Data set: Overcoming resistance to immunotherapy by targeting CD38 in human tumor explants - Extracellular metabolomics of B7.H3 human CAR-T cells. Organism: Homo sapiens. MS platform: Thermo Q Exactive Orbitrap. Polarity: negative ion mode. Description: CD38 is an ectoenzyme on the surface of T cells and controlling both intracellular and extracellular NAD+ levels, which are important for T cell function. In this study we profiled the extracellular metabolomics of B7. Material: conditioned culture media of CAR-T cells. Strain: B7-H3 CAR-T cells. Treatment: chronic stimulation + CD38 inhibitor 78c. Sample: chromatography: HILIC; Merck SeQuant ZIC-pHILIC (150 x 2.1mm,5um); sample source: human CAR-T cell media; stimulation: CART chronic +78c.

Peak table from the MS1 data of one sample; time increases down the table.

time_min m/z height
8.26 258.982 7.8e5
8.26 440.963 4.6e5
8.26 336.989 3.7e5
8.26 422.952 2.7e5
8.26 116.959 2.0e5
8.26 381.048 1.7e5
8.26 518.940 1.5e5
8.28 133.014 1.3e6
8.28 345.026 8.7e5
8.28 260.979 7.0e5
8.28 245.114 6.1e5
8.28 365.083 4.7e5
8.28 373.069 3.9e5
8.28 353.036 3.6e5
8.28 369.120 3.5e5
8.28 294.082 3.2e5
8.28 165.019 3.0e5
8.28 344.030 2.4e5
8.28 202.035 2.3e5
8.28 80.965 2.2e5
8.28 276.931 1.8e5
8.28 535.039 1.5e5
8.28 439.967 1.5e5
8.30 76.970 1.3e6
8.30 78.919 1.3e6
8.30 272.943 1.0e6
8.30 331.053 1.0e6
8.30 117.036 4.2e5
8.30 252.883 3.7e5
8.30 179.018 2.4e5
8.30 174.954 2.0e5
8.30 477.068 1.9e5
8.30 431.030 1.9e5
8.30 359.023 1.6e5
8.30 268.929 1.6e5
8.30 332.859 1.5e5
8.30 137.072 1.5e5
8.32 270.945 1.2e6
8.32 227.114 5.5e5
8.32 371.136 3.8e5
